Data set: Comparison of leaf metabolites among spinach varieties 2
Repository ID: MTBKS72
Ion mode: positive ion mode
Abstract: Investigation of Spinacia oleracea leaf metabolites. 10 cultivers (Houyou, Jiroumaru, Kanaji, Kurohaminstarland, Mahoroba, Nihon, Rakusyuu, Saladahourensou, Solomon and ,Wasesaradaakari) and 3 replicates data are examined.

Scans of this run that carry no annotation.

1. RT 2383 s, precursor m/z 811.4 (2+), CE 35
S 30-100%: 736.6 680.1
M 10-30%: 788.2 737.5 1164.5 722.7 666.1 1165.6
W 0-10%: 801.8 681.0 1065.5 1221.6 793.2 728.0

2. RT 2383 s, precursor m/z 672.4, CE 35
S 30-100%: 559.4
M 10-30%: 654.4 394.3 558.7 536.9 461.1 419.2
W 0-10%: 641.2 655.1 426.4 229.4

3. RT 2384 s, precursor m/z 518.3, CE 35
S 30-100%: 500.4 184.2

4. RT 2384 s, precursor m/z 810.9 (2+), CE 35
S 30-100%: 736.7 680.1
M 10-30%: 788.0 1164.5
W 0-10%: 666.0 1165.6 1221.5 722.5 1065.5 793.3 723.3 681.0 788.9 794.0

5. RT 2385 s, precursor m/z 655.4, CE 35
S 30-100%: 607.6 636.8 623.4 640.3 372.4 352.1 439.2
M 10-30%: 329.4 358.9 323.0 347.1 496.1 399.1

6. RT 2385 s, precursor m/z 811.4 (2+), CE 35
S 30-100%: 736.8 680.6
M 10-30%: 737.5 679.9 788.4 723.0 1165.6 666.2 1164.7
W 0-10%: 794.0 1066.6 1222.6 789.2 802.1

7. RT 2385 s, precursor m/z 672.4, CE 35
S 30-100%: 558.6 459.2 583.9 413.7 452.5
M 10-30%: 338.1 434.5 568.9
W 0-10%: 531.6

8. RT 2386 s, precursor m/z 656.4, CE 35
S 30-100%: 450.5 195.3 211.2 512.6 624.5 610.4
M 10-30%: 197.3 596.3 623.0 286.9 394.4 445.3

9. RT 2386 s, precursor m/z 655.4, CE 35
S 30-100%: 623.5 574.0 637.4 514.4 313.4 443.5
M 10-30%: 462.3 640.6 347.5 399.3 596.3
W 0-10%: 456.3 627.7

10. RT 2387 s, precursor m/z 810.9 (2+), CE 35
S 30-100%: 736.6 680.1
M 10-30%: 788.2 1164.5 737.4
W 0-10%: 1165.6 722.4 665.8 793.2 666.5 1065.6 681.1 723.1 1221.6

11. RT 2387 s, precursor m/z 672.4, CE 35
S 30-100%: 459.1 586.1
M 10-30%: 541.2 435.3 650.5 559.5 654.6 560.5
W 0-10%: 295.5 658.9

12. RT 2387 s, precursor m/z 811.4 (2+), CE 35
S 30-100%: 736.8 680.2
M 10-30%: 737.5 788.3 1165.5 681.1 722.8 1164.6
W 0-10%: 666.5 789.0 728.2 723.5 1166.5 1222.5

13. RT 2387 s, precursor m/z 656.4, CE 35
S 30-100%: 446.2 638.3 497.1
M 10-30%: 248.5 456.1 546.0 612.6 195.2
W 0-10%: 544.1 240.2

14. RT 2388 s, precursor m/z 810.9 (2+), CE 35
S 30-100%: 736.6 680.0
M 10-30%: 1164.5 788.1 722.8
W 0-10%: 737.5 1165.5 793.4 1065.4 1221.6 666.5 665.8 680.9 727.7

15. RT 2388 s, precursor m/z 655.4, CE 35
S 30-100%: 318.0 582.2 437.2 267.5 623.2 638.5 540.4 456.6 558.6 464.1
M 10-30%: 637.2 410.4 521.2 595.7

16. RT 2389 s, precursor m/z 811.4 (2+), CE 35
S 30-100%: 736.7 680.1 737.5
M 10-30%: 788.2 1164.6 722.7 1165.6 681.0
W 0-10%: 666.5 801.7 665.9 1222.6 1065.5 793.6

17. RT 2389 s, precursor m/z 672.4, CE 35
S 30-100%: 559.3 558.4 557.7
M 10-30%: 637.1 459.5 431.4 511.4 655.2 523.2 636.4 313.6
W 0-10%: 650.3 574.4 572.1

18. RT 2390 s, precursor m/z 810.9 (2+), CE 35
S 30-100%: 736.4 680.1 737.0
M 10-30%: 1164.5 788.0 1165.6 723.1 665.8 1065.5 793.6
W 0-10%: 1221.6 722.3 727.8 666.5

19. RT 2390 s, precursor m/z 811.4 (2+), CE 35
S 30-100%: 737.0 680.2
M 10-30%: 788.5 1165.6
W 0-10%: 681.0 666.2 722.8 1164.6 793.8 723.5 738.0 1066.6 1166.6 1222.5

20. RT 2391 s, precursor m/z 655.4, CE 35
S 30-100%: 636.6 443.2 540.1 456.2 442.5 314.9 437.5 298.5
M 10-30%: 398.7 342.5 555.9

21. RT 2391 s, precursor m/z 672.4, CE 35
S 30-100%: 657.1 658.0 655.4 329.4 589.4 653.6 419.0 461.5 317.2 620.9 612.6 415.4
M 10-30%: 611.4 559.5

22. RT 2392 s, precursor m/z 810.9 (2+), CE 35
S 30-100%: 736.3 737.0 679.9 680.5 1164.5
M 10-30%: 788.2 722.6 1165.6 793.3 1221.6 666.5 665.9 1065.5 728.1

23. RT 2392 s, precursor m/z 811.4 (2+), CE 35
S 30-100%: 736.8 680.3 737.5
M 10-30%: 1165.5 788.4 681.0 723.0 666.5 793.7 1164.6
W 0-10%: 789.1 1222.6 802.1 1066.5

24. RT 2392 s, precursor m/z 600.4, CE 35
S 30-100%: 221.1 581.4 391.3
M 10-30%: 507.3 582.4 508.3 427.3 222.2 419.4 203.1 299.2 392.4
W 0-10%: 247.3 365.4

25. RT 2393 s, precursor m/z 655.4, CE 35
S 30-100%: 523.4 637.3 442.3 638.6 373.1 623.7 381.4 512.2 609.3 565.5
M 10-30%: 215.0 507.5 595.3 402.4

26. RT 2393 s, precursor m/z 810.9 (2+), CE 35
S 30-100%: 736.6 680.0
M 10-30%: 788.1 1164.6 666.0 737.4
W 0-10%: 793.4 1165.5 723.0 1221.6 1065.4 681.0 722.4 728.1

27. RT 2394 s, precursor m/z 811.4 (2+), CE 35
S 30-100%: 736.7 680.2
M 10-30%: 737.5 788.7 1165.5 681.1 1164.5 666.6
W 0-10%: 722.9 794.1 1065.6 788.0 793.2 802.0

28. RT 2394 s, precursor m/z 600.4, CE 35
S 30-100%: 221.1 581.4 391.3 507.3
M 10-30%: 582.5 419.3 203.2 222.1 427.4 247.2 563.3 508.4 299.1 392.3

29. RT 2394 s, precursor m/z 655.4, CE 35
S 30-100%: 505.4 623.3 579.4 558.5 445.5 609.2 202.9 389.5 309.1
M 10-30%: 508.4 411.9 441.4 637.9 595.6

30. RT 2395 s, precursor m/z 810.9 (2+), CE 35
S 30-100%: 736.6 680.1
M 10-30%: 788.1 1164.6 666.1 722.7 737.4
W 0-10%: 1165.6 1221.6 793.2 1065.5 1222.7 801.7 681.0

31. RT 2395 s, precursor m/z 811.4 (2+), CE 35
S 30-100%: 736.8 680.2 737.5
M 10-30%: 788.5 1165.6 681.0 793.6 723.1
W 0-10%: 1164.6 666.3 1222.6 1065.7 666.9 728.1

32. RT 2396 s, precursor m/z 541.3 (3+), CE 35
S 30-100%: 736.8
M 10-30%: 491.5
W 0-10%: 737.5 509.9 680.2 526.0 498.3 583.0 626.3

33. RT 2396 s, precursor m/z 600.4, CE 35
S 30-100%: 221.2 582.4 581.4 508.4 391.3
M 10-30%: 507.3 222.3 392.3 419.4 299.4 203.2 247.2
W 0-10%: 427.3 428.4

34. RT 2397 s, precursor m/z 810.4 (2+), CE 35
S 30-100%: 736.6
M 10-30%: 679.8 680.5 1164.6 737.4 1165.5 722.7
W 0-10%: 788.6 787.9 1065.4 665.9 793.2 1221.5 666.7

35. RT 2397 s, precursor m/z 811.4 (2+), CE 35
S 30-100%: 737.1 736.5 680.6
M 10-30%: 680.0 788.3 1165.6 666.2 1164.5 722.8 793.6 789.0
W 0-10%: 1222.7 1066.4 728.1

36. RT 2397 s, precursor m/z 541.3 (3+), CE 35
S 30-100%: 736.8
M 10-30%: 491.5 737.4
W 0-10%: 509.8 680.3 525.9 498.2 583.1

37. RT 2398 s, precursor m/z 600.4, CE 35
S 30-100%: 221.1 582.4 222.2 508.5 581.6 392.3
M 10-30%: 507.5 391.3 428.4 299.1 419.4 365.4 427.1 203.2

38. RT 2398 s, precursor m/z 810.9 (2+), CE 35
S 30-100%: 736.6
M 10-30%: 680.5 679.8 1164.6 788.1 722.6
W 0-10%: 1165.5 737.4 1065.4 793.5 665.8 1221.5 666.6 727.7

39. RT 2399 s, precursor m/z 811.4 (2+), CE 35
S 30-100%: 736.8 680.6
M 10-30%: 737.5 788.3 1165.5 679.8 723.1 1164.5
W 0-10%: 793.7 666.2 728.0 1222.6 1066.5 789.1

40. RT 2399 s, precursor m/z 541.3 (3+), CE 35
S 30-100%: 736.8
M 10-30%: 491.5
W 0-10%: 509.9 737.4 525.9 498.1 680.2 582.9

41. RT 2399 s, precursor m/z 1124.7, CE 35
S 30-100%: 1065.7 1066.6
M 10-30%: 1106.7 1105.7
W 0-10%: 994.7 995.6 1096.7 1095.7 1038.6 1037.6 863.5

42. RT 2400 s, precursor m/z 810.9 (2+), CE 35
S 30-100%: 736.6 680.1
M 10-30%: 788.1 1164.5 666.1 722.5
W 0-10%: 737.5 1165.5 793.2 1065.4 1221.5 681.0 1222.6 1066.5

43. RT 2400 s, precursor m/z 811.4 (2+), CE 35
S 30-100%: 736.7 680.5
M 10-30%: 737.5 788.7 679.9 1165.6 1164.6 666.2 722.7
W 0-10%: 1222.5 794.1 802.0 787.9 1221.5

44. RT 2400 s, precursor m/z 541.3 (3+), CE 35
S 30-100%: 737.0 736.4
M 10-30%: 491.5 509.8
W 0-10%: 498.1 526.0 525.3 680.5 679.8 583.2

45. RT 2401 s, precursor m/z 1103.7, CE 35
S 30-100%: 666.2 667.4 1085.7 665.2 648.3
M 10-30%: 649.4 486.3 1045.5 647.3 893.3 1084.6 485.3 487.4
W 0-10%: 1044.5

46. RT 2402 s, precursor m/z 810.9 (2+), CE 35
S 30-100%: 736.6 680.1
M 10-30%: 788.1 1164.6 737.4 666.1 1165.5 722.6 1065.5
W 0-10%: 793.4 1221.6 994.5 801.9 1066.5

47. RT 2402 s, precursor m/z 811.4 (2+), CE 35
S 30-100%: 736.7 680.2
M 10-30%: 737.5 788.2 666.3 1165.6 1164.5 681.1
W 0-10%: 722.5 1222.6 1066.5 723.2 1065.5 801.7

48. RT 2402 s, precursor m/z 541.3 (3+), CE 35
S 30-100%: 736.8
M 10-30%: 491.5
W 0-10%: 509.8 525.6 498.1 680.2 583.1 482.4

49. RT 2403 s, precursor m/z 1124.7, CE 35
S 30-100%: 1065.7 1066.6
M 10-30%: 1105.7 1106.7
W 0-10%: 994.6 995.8 1095.6 1037.7 1038.7 1096.8 898.6 863.5

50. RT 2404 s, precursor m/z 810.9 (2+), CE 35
S 30-100%: 736.6 680.1
M 10-30%: 788.1 1164.6 722.6
W 0-10%: 665.9 737.4 1165.5 1065.4 666.5 793.3 1221.6 727.8 994.5

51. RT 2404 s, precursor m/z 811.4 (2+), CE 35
S 30-100%: 736.8 680.2
M 10-30%: 737.5 788.2 1165.6 666.2 722.8
W 0-10%: 1164.5 793.7 1222.6 789.0 1066.4 1221.6 1166.5

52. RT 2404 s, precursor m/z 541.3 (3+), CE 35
S 30-100%: 736.9
M 10-30%: 491.6
W 0-10%: 509.9 525.8 680.3 498.1

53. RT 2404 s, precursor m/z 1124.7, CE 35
S 30-100%: 1066.7 1065.7
M 10-30%: 1106.7 1105.7
W 0-10%: 995.6 994.6 1096.8 1038.7 1037.7 1095.7 863.5

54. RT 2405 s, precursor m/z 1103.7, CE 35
S 30-100%: 666.3 667.4 1085.5 665.2 1045.5
M 10-30%: 486.3 648.3 649.4 893.5 647.6 972.5
W 0-10%: 1044.6 485.3 487.3

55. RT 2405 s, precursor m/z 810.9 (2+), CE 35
S 30-100%: 736.6 680.1
M 10-30%: 1164.5 788.1 666.1 722.6
W 0-10%: 1165.6 1065.5 737.4 1221.5 793.1 681.0 727.7 1222.6

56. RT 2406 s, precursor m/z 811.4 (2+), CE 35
S 30-100%: 737.0 680.2 736.3
M 10-30%: 788.2 1164.6 722.7 666.2 1165.6 681.0
W 0-10%: 1065.5 801.7 1222.5 793.2 1221.5

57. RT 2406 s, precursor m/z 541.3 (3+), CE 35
S 30-100%: 736.8
M 10-30%: 491.6
W 0-10%: 509.9 737.4 525.9 680.2 498.1

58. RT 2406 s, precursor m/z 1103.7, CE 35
S 30-100%: 666.4 667.4 1085.6 665.5 1045.4 648.2 649.3 486.3
M 10-30%: 485.4 893.4 647.3 487.2 608.3
W 0-10%: 609.3

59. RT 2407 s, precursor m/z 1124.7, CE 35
S 30-100%: 1066.7 1065.7
M 10-30%: 1106.7
W 0-10%: 1105.6 995.6 1096.7 994.7 1038.7 1095.6 864.6

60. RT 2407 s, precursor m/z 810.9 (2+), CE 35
S 30-100%: 736.3 737.1 680.1 788.2
M 10-30%: 1164.5 666.1 1165.6 723.1 1065.5 680.9 1221.6
W 0-10%: 793.4 1066.6 1222.5

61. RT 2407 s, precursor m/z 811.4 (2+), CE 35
S 30-100%: 737.0 736.3 680.5
M 10-30%: 679.8 788.2 1164.5 722.8 1165.5 666.2
W 0-10%: 737.9 794.1 793.2 1222.6 1065.6

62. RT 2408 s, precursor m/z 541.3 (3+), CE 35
S 30-100%: 736.8
M 10-30%: 491.5 510.0
W 0-10%: 737.5 525.8 680.2 498.0 482.3

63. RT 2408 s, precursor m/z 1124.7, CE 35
S 30-100%: 1065.7 1066.6
M 10-30%: 1105.7 1106.7
W 0-10%: 994.6 995.6 1038.7 1096.8 1095.8 1037.6

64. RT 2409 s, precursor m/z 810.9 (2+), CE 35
S 30-100%: 736.3 737.1 680.2 788.2 1164.5
M 10-30%: 722.6 666.0 793.2 1165.6 1065.5 1221.5
W 0-10%: 994.5 1066.5 801.8

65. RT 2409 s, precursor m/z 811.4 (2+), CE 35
S 30-100%: 736.7 680.2
M 10-30%: 737.5 788.3 1165.5 1164.6 681.1 723.1 666.5
W 0-10%: 1222.6 793.4 789.0 1066.5 1166.5

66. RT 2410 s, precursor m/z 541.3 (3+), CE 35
S 30-100%: 736.8
M 10-30%: 491.5 509.9
W 0-10%: 737.5 526.0 680.2 498.0 626.4

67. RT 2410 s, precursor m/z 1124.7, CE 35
S 30-100%: 1066.6 1065.7
M 10-30%: 1106.7
W 0-10%: 995.6 1105.7 1038.7 1096.7 994.6 864.5

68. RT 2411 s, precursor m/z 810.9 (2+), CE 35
S 30-100%: 736.4 680.0 737.1
M 10-30%: 1164.5 788.1 722.6 793.6 1165.6 1065.6 1221.6 665.9 666.6
W 0-10%: 727.8 681.0

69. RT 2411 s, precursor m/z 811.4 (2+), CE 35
S 30-100%: 737.1 680.1 736.3
M 10-30%: 788.3 1164.6 722.7 1165.6 681.0 793.6 801.7
W 0-10%: 666.5 789.1 665.8 1222.6

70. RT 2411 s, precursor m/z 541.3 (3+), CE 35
S 30-100%: 736.9
M 10-30%: 491.5
W 0-10%: 509.9 526.0 680.3 583.2

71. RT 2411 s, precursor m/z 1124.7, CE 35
S 30-100%: 1066.7 1065.7
M 10-30%: 1106.8
W 0-10%: 1105.7 995.6 1038.7 994.6 1096.7

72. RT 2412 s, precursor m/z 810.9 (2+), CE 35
S 30-100%: 736.3 680.1 737.0 1164.6
M 10-30%: 666.1 788.0 722.6 1165.5 788.7 1065.5 793.2 1221.6
W 0-10%: 681.0 801.7

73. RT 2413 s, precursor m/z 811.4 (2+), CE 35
S 30-100%: 736.6 680.2
M 10-30%: 737.5 722.8 1164.5 788.6 666.1 1165.5
W 0-10%: 793.5 787.9 801.7 727.9 1222.6 680.9

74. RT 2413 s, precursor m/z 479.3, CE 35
S 30-100%: 461.2 338.4
M 10-30%: 460.4 337.3
W 0-10%: 418.3 264.3

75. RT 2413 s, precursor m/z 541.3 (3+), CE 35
S 30-100%: 736.9
M 10-30%: 491.5
W 0-10%: 525.9 509.9 680.2 498.0 583.3

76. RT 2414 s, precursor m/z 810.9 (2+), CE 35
S 30-100%: 736.3 737.0 679.8 680.5 1164.6
M 10-30%: 787.9 722.6 666.1 1165.6 793.2 788.7 1065.6 1221.6
W 0-10%: 727.8

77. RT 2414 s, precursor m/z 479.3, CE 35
S 30-100%: 461.2 460.2 338.3 337.3
W 0-10%: 263.3 417.1 418.1 264.3

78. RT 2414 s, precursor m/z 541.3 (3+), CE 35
S 30-100%: 736.8
M 10-30%: 491.6 509.9 737.4
W 0-10%: 680.3 526.0 498.1 482.3 626.2

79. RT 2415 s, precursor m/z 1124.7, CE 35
S 30-100%: 1066.6 1065.7
M 10-30%: 1106.7 1105.7
W 0-10%: 995.6 994.6 1038.6 1096.7 863.5 1095.6 1067.5 1037.6 864.4

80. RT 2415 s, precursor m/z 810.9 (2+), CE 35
S 30-100%: 736.4 737.0 679.9 680.5 788.1
M 10-30%: 1164.5 722.7 666.0 1165.6 1065.5 1221.5
W 0-10%: 801.7 1066.5 793.4

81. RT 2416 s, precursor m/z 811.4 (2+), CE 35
S 30-100%: 736.7 680.2
M 10-30%: 788.3 737.5 681.0 722.8 1164.6 1165.6 666.5
W 0-10%: 801.9 1065.5 1222.7 665.8 727.8

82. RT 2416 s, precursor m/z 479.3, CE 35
S 30-100%: 461.1 338.3
M 10-30%: 337.4
W 0-10%: 264.3 307.4 418.1

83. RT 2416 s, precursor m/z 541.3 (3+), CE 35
S 30-100%: 736.8
M 10-30%: 491.5
W 0-10%: 509.9 526.0 680.2 498.0

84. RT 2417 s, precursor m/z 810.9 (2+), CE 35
S 30-100%: 736.6
M 10-30%: 679.8 680.5 1164.6 666.2 1165.6 787.9
W 0-10%: 737.5 788.7 1221.5 1065.5 793.2 722.4 723.1

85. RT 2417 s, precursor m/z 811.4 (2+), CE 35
S 30-100%: 736.7 680.6
M 10-30%: 737.6 679.9 788.2 1165.5 666.1 722.7 1164.5
W 0-10%: 794.0 1222.7 788.9 728.0 1065.5

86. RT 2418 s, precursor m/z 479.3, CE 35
S 30-100%: 461.2 460.2 338.3 337.3
W 0-10%: 418.1 264.3 417.0 263.1

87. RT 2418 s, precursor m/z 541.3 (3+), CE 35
S 30-100%: 736.8
W 0-10%: 491.6 509.8 525.9 498.0 680.3 482.3

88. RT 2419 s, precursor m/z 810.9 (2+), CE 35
S 30-100%: 736.3 680.1 737.1
M 10-30%: 788.1 722.7 1164.6 666.1 1165.6 1065.5 793.2 680.9
W 0-10%: 1221.5 788.9 727.5

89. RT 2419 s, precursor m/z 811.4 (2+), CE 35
S 30-100%: 736.7 680.2
M 10-30%: 788.4 737.5 1165.5 681.0 666.2 1164.5
W 0-10%: 723.3 1222.6 793.3 1065.5 789.2 1166.6

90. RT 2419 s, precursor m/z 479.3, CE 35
S 30-100%: 461.2 338.3
M 10-30%: 337.3
W 0-10%: 264.4 418.2 307.3

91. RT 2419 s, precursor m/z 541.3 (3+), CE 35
S 30-100%: 736.8
M 10-30%: 491.5 509.8
W 0-10%: 525.8 737.4 498.1 680.3 583.0
